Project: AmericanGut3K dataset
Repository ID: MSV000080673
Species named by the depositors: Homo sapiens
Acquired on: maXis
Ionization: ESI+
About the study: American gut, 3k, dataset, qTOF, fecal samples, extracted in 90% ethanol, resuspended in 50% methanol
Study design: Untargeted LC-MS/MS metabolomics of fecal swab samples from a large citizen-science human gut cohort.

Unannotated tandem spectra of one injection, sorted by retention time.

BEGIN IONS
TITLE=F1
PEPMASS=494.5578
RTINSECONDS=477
168.0326 85
192.0884 85
240.1545 59
251.0526 81
259.9342 89
419.2254 100
461.2149 67
476.1809 59
489.5446 59
END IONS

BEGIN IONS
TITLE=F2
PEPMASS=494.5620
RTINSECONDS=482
439.8546 7
452.3650 8
459.8034 6
487.8614 8
494.5675 100
END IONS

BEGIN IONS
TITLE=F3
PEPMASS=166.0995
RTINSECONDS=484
123.0935 4
124.0870 100
125.0678 8
125.9638 5
166.0965 73
END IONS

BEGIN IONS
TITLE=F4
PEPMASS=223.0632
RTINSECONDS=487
137.9648 20
155.9807 33
162.9706 19
182.9654 22
200.9719 39
207.0053 15
207.0312 75
209.0121 32
211.0113 15
223.0614 100
END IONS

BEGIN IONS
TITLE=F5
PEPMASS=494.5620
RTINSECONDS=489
133.0847 3
270.3147 4
283.2647 3
284.8045 5
349.8114 6
441.8418 4
457.4874 3
477.4175 4
481.7214 4
494.5647 100
END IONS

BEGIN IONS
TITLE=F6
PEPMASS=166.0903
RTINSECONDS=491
84.0428 4
124.0868 100
125.0711 7
125.0872 9
126.0986 5
131.0467 4
148.0818 5
150.0686 4
END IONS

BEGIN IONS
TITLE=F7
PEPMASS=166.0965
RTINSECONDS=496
84.0417 8
113.9405 2
124.0856 65
125.0843 5
137.0600 3
148.0871 4
166.0979 100
END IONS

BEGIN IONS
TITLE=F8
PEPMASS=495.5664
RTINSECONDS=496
90.0632 15
119.0002 10
189.1278 8
199.1507 13
242.2779 9
254.0438 14
320.2102 11
452.3282 11
495.5668 100
END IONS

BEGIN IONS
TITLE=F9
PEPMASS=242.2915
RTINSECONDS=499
85.1004 69
116.1035 100
181.1579 65
190.9992 69
225.8768 73
END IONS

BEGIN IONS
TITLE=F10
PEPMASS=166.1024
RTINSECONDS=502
83.0580 4
84.0425 12
123.0894 6
124.0856 100
125.0675 6
125.0893 6
142.9660 7
147.1023 5
151.0129 6
END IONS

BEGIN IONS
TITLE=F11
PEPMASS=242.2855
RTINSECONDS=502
96.0439 6
242.2838 100
END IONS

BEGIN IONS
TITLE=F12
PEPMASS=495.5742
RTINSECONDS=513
102.0916 11
215.9081 15
270.3188 11
297.7724 9
389.2614 8
439.2897 10
465.2103 9
493.2326 6
493.5401 34
495.5781 100
END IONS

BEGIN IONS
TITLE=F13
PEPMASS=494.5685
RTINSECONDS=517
87.0437 4
169.0276 2
221.1373 3
225.1035 4
243.2806 3
307.8222 2
351.1988 4
387.7232 4
468.9181 5
494.5681 100
END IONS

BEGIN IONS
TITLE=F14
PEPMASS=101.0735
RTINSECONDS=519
89.8075 100
END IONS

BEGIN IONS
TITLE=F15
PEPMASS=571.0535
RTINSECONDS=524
81.0292 9
87.0424 9
229.1509 12
256.1607 8
259.1943 9
267.1837 9
280.2635 8
308.2184 8
563.3924 8
571.0551 100
END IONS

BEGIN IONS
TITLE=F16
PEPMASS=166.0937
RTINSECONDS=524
83.0586 4
84.0406 5
123.0925 4
124.0456 5
124.0871 83
125.0145 3
147.9930 4
148.0867 4
150.0650 4
166.0970 100
END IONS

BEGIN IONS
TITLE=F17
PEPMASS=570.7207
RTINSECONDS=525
117.0923 16
175.1387 9
186.1233 17
274.8506 11
300.7881 9
418.2782 11
474.3358 9
513.2371 9
567.5745 8
570.7220 100
END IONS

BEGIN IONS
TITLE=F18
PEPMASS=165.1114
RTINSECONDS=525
84.0433 8
122.0839 6
124.0502 6
124.0840 100
125.0742 15
148.0835 6
149.0340 8
149.1171 8
END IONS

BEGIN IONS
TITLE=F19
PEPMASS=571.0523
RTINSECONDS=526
117.0905 43
186.1211 18
215.1483 26
247.8270 27
283.2730 15
292.2176 16
565.3768 17
568.5667 17
569.3780 15
571.0544 100
END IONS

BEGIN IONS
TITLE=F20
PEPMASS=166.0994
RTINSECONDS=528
83.0579 6
84.0432 6
110.0706 2
124.0865 62
125.0682 4
125.0906 7
148.0878 3
149.0918 2
151.0840 2
166.0966 100
END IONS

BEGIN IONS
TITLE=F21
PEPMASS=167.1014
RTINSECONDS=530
84.0419 10
93.0679 4
108.9998 4
124.0512 4
124.0853 100
125.0887 7
132.9983 4
148.0843 5
149.0900 5
167.0987 28
END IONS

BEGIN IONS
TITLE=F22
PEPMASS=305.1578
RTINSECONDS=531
121.0607 5
229.1078 6
246.0545 9
252.1297 11
263.1020 5
286.1272 7
303.1419 8
305.1574 100
END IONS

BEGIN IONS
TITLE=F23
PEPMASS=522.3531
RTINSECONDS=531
173.1318 26
183.1227 24
190.9043 100
191.8976 48
255.0446 23
270.3250 27
357.1340 23
502.3136 22
520.3389 23
520.5916 44
END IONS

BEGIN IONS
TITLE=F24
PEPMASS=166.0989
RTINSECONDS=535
83.0596 2
84.0422 4
112.0649 2
118.0512 3
123.0836 2
124.0859 66
125.0731 14
150.0317 4
166.0971 100
END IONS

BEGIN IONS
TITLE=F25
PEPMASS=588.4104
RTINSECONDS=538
85.1018 35
87.0413 76
118.0929 38
158.1072 48
186.1234 100
214.1371 39
233.1726 41
286.8561 44
310.3110 43
447.2922 36
END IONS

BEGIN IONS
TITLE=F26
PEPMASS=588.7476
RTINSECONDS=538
128.1536 63
148.0442 86
186.1293 84
204.1526 63
215.1457 65
272.1559 63
295.8982 77
310.3043 100
427.2897 71
531.2430 75
END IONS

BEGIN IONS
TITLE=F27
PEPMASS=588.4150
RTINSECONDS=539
117.0898 50
169.0323 72
215.1423 100
267.1748 74
273.6974 54
331.2303 94
399.2532 56
426.7907 82
495.3174 54
531.2543 87
END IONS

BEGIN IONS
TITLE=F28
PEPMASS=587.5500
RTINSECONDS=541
117.0871 10
215.1587 13
244.1711 9
409.7571 9
538.6211 10
583.3820 8
584.4103 10
585.4071 14
585.9057 8
587.5519 100
END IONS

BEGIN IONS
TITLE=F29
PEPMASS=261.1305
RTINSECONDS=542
90.9735 9
151.0951 11
203.8852 5
249.9092 8
261.1295 100
END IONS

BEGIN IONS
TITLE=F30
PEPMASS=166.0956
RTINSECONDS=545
83.0585 4
85.0341 2
124.0867 83
125.0688 5
125.0868 5
139.0640 2
142.9709 2
148.0877 4
149.0620 2
166.0963 100
END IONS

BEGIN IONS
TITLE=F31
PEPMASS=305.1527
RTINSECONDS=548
124.0867 40
158.0591 31
168.0455 45
203.0821 100
212.2356 53
248.0608 38
266.1117 38
273.2238 31
303.1339 91
303.2332 38
END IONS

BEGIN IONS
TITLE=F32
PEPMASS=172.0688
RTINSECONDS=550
113.1094 6
130.0591 100
131.0611 5
172.0713 26
END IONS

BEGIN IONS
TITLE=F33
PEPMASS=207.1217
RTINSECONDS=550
124.0845 11
148.0853 34
165.0919 7
165.1150 47
166.0978 32
167.1046 8
179.0614 7
179.0854 6
191.0948 6
207.1238 100
END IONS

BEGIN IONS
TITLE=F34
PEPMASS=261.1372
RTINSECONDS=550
119.0857 100
122.0626 54
150.0639 56
161.0598 42
191.0815 62
201.1104 36
203.1149 38
218.1243 34
244.1144 36
259.1295 42
END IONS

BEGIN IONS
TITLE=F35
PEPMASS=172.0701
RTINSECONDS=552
129.1308 5
130.0592 100
137.1202 5
172.0694 64
END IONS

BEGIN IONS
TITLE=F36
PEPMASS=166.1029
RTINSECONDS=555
83.0599 3
84.0433 8
107.0645 3
123.0817 2
124.0523 2
124.0863 100
125.0800 11
129.8513 3
149.0666 2
150.0650 2
END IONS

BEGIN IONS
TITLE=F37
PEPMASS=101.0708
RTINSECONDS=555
100.0749 13
101.0699 100
END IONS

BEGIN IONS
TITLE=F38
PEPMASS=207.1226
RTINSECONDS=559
83.0588 12
124.0871 26
148.0839 22
150.0659 11
164.1176 8
165.1149 50
166.0959 35
166.1177 8
189.1059 8
207.1220 100
END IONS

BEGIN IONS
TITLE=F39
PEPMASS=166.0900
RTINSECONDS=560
84.0422 2
99.0600 3
124.0863 100
125.0837 9
148.0853 8
149.0929 2
163.8918 2
END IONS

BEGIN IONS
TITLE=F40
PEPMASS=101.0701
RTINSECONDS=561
100.0724 12
100.1110 2
101.0698 100
101.1080 3
END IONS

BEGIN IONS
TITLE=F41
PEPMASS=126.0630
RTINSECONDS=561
84.0470 5
86.0586 4
107.0610 3
124.0807 3
126.0659 100
END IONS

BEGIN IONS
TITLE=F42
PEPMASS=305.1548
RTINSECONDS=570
80.9443 5
91.0510 3
104.0099 4
113.0628 5
169.0345 4
173.0846 5
199.0588 6
212.2414 4
247.0459 4
305.1577 100
END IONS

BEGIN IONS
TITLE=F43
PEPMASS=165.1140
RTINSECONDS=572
83.0631 11
84.0445 3
118.0532 4
123.0951 5
124.0854 100
125.0712 4
125.0875 7
136.0871 4
148.0850 27
165.1107 68
END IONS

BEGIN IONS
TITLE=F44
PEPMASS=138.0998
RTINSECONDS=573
96.0760 5
120.0789 6
124.0830 6
138.1017 100
END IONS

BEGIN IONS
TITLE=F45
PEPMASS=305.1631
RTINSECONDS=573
90.9760 50
91.0457 47
114.0607 38
168.0325 100
190.0156 75
190.1354 35
212.2127 55
212.2380 57
257.9885 60
303.1848 37
END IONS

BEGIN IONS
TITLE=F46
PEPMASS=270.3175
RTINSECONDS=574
80.9464 5
113.1298 5
134.9946 5
153.0136 6
156.0100 5
184.8825 9
200.8906 5
223.0363 6
230.1417 9
270.3156 100
END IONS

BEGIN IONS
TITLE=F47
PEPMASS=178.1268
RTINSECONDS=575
96.0801 24
119.0313 27
119.0505 100
120.0790 30
136.0884 76
156.0553 30
160.0483 26
160.0629 27
161.1107 32
162.1025 35
END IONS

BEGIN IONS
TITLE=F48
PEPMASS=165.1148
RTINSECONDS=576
79.0557 3
83.0576 7
84.0425 7
96.0745 3
123.0779 10
124.0857 100
125.0701 12
148.0862 13
163.1092 4
165.1115 71
END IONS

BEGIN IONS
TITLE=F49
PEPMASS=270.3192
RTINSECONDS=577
132.9871 26
135.0102 38
151.0193 28
163.0258 30
199.0926 27
211.0430 39
226.1214 30
226.1456 29
229.1265 32
230.1384 100
END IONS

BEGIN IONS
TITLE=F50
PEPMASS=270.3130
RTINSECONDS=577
91.9337 10
108.0415 11
131.0429 7
132.9856 7
140.0729 8
148.0856 7
172.0840 7
226.2506 6
230.1435 19
270.3171 100
END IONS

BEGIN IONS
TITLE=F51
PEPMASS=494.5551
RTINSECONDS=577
96.0894 62
152.8752 86
158.9630 100
168.0167 62
184.8842 76
261.1064 69
326.8765 64
351.1574 76
434.2175 67
449.7734 71
END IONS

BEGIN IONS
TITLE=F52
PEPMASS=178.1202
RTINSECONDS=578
119.0487 43
122.0935 4
136.0550 5
136.0826 6
137.0792 6
150.0943 8
162.0653 8
178.1241 100
END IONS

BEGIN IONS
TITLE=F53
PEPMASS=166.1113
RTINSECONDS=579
83.0594 6
84.0492 2
108.0714 2
109.0737 2
124.0857 100
125.0811 12
126.0734 4
149.0734 4
150.0683 5
END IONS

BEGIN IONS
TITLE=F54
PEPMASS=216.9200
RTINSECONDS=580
80.9479 100
90.9757 80
160.1145 65
174.0956 80
175.1159 50
176.1138 65
END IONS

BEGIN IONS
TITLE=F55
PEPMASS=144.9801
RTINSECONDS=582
85.0367 10
104.0439 25
121.9664 100
122.9688 5
131.9648 24
133.9578 5
144.9831 20
END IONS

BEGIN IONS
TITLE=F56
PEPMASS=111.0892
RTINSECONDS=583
106.0126 6
111.0909 100
END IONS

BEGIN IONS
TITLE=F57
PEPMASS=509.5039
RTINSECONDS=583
136.0196 14
226.2153 19
226.9557 13
254.2499 70
271.2708 29
281.2931 13
282.2774 100
283.2747 12
299.3038 23
509.5070 66
END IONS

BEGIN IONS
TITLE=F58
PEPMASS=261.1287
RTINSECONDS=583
90.9752 18
109.1015 7
123.0415 8
128.0714 7
138.0995 5
161.0924 8
165.0840 5
178.1320 6
220.1341 6
261.1308 100
END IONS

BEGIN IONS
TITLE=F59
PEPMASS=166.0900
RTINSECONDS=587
80.9492 4
81.0395 3
83.0610 3
84.0438 5
124.0862 100
124.8435 3
125.0800 7
135.0547 2
137.0598 2
148.0864 8
END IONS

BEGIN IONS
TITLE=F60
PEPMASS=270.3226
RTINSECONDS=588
82.9425 83
84.0771 57
85.1003 42
132.9840 68
135.0067 70
147.0906 53
150.9304 52
186.2227 48
211.0435 62
230.1364 100
END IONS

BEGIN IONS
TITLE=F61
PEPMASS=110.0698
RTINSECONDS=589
93.0545 7
110.0710 100
END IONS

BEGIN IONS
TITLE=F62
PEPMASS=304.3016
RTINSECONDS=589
87.9790 8
91.0519 17
134.9989 8
162.9035 10
169.0343 7
191.0295 9
212.2427 25
213.2343 8
302.3059 9
304.3017 100
END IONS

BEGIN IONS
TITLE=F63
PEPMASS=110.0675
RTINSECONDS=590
85.2384 9
110.0700 100
END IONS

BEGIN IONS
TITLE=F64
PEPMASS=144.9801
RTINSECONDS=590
85.0388 4
86.0559 4
104.0436 7
121.9658 100
131.9611 21
133.9582 4
144.9800 22
END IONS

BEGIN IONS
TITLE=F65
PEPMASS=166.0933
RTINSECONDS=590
83.0591 4
84.0447 2
108.0577 3
123.0747 4
123.0896 4
124.0866 89
125.0768 8
148.0849 8
151.0109 2
166.0969 100
END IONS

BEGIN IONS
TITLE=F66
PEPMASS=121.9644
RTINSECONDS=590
82.0626 33
85.0707 44
121.9676 100
END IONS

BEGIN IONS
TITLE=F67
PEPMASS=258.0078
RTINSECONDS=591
87.9769 7
90.9758 100
143.0872 6
146.9850 7
147.0129 11
190.0172 23
190.9050 8
190.9841 11
218.1705 7
241.1413 6
END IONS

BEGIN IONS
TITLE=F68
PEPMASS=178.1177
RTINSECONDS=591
93.0672 20
111.0885 14
119.0473 100
147.0896 16
149.0783 14
176.0947 17
END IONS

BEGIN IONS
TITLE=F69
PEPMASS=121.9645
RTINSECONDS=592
80.9492 17
121.9655 100
END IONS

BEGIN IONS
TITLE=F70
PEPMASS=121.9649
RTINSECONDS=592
121.9663 100
122.0699 28
122.0948 51
END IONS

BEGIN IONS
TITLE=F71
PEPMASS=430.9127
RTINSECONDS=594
90.9758 35
156.9940 11
158.9628 44
164.0831 13
170.0292 10
193.0412 10
226.9503 100
229.0746 11
428.3216 12
429.2776 59
END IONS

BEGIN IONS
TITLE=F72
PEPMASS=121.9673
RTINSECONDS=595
93.0705 12
121.9650 100
END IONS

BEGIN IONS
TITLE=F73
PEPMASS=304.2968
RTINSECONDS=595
91.0539 15
156.0542 8
163.0450 6
168.0385 10
184.8898 7
190.0157 7
212.2377 15
219.7917 8
302.3182 6
304.2983 100
END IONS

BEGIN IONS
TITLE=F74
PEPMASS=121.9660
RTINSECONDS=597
85.0538 9
120.0824 9
121.9657 100
END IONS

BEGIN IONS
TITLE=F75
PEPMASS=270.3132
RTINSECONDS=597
86.1024 8
101.0678 6
133.0665 10
135.0035 9
147.0097 9
171.0921 8
211.0383 8
229.0801 8
230.1463 10
270.3120 100
END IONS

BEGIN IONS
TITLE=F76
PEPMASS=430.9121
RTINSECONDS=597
82.9430 13
90.9756 26
104.0052 10
140.0701 8
158.9474 7
191.1815 6
226.9502 100
428.2191 8
428.3023 19
429.2732 30
END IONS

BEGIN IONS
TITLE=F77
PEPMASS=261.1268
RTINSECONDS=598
90.9759 12
97.0880 4
105.0059 7
124.0838 4
124.9656 6
126.0289 8
186.0888 5
216.1095 4
226.0625 4
261.1289 100
END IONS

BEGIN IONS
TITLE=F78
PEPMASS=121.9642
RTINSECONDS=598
83.0651 20
95.0596 25
121.9646 100
END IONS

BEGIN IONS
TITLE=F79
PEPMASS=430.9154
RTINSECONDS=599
90.9761 42
135.0007 15
157.9623 11
158.9621 23
184.8900 11
226.9509 100
247.0978 11
278.9407 10
428.3061 25
429.2834 27
END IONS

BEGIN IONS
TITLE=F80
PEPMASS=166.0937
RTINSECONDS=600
81.0453 5
83.0616 11
124.0854 100
125.0704 6
125.0926 4
126.0562 3
148.0872 9
149.0661 3
149.0873 4
158.0553 6
END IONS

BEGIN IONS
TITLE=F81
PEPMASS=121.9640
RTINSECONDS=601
98.9502 22
121.9657 100
END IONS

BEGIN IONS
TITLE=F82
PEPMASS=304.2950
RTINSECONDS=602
91.0506 100
93.9468 26
168.0379 28
169.0379 23
170.0208 23
171.9914 32
190.0208 44
212.2414 63
258.0016 31
281.9902 25
END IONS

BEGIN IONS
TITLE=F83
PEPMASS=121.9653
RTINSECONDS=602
121.0363 7
121.0772 9
121.9659 100
122.0712 31
122.0935 50
END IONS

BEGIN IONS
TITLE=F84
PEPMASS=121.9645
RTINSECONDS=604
95.0620 15
121.9667 100
END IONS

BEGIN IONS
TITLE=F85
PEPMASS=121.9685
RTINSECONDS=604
82.0523 18
121.9656 100
END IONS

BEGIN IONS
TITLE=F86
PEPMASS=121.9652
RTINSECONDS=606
121.0814 14
121.9650 100
122.0684 16
122.0960 30
END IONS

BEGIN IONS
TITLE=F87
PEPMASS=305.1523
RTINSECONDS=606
91.0519 100
122.0232 52
151.0093 40
168.0313 32
169.0388 36
190.0113 32
212.2377 69
236.9585 32
269.0457 38
303.1407 60
END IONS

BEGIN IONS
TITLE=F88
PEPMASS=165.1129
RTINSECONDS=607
83.0599 9
84.0449 7
92.9783 3
124.0862 100
125.0724 6
133.0760 4
136.0852 5
148.0865 22
165.1113 61
END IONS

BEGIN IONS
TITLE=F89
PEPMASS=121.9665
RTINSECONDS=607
80.9418 13
82.0637 12
96.0481 22
106.0466 11
121.9648 100
END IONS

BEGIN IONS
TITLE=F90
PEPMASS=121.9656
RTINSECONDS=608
83.0595 12
96.8668 38
121.9655 100
END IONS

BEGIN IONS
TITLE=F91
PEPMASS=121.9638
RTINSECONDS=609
82.0628 15
95.0601 10
107.0737 9
121.9657 100
END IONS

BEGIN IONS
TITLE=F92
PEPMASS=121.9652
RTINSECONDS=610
88.7663 22
121.9663 100
END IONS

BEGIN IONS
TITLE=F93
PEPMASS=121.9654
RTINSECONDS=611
121.0775 9
121.9647 100
122.0709 39
122.0958 31
END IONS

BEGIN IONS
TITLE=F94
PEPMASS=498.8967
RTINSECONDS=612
87.0426 14
135.0064 11
158.9643 37
188.9604 11
226.9480 100
294.9539 13
362.9327 11
495.5714 26
496.5739 14
497.2451 13
END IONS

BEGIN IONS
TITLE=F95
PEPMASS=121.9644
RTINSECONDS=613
83.0607 14
121.9651 100
END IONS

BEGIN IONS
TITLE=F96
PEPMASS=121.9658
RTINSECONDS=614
82.0690 20
83.0599 22
94.0649 29
103.9551 13
121.9663 100
END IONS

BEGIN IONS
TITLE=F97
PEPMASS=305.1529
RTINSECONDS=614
147.0070 5
168.0398 7
169.0297 6
170.0294 15
190.0230 15
197.1713 5
258.0048 10
303.1437 15
303.3076 5
305.1562 100
END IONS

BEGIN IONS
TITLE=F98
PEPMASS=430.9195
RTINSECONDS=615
90.9761 35
147.0114 9
158.9629 30
223.1185 7
226.9506 100
361.1015 7
375.0209 7
428.3105 11
429.2830 24
429.3238 16
END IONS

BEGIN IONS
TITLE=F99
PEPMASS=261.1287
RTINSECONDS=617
90.9779 16
119.0485 6
120.0793 6
124.0845 6
125.0278 6
158.9649 11
189.1049 6
215.0513 4
261.1279 100
END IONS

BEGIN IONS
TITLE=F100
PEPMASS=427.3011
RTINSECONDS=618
90.9725 9
158.9629 7
190.8990 9
226.9568 34
255.0045 9
288.9217 7
292.9612 7
322.0337 9
358.9796 10
427.3028 100
END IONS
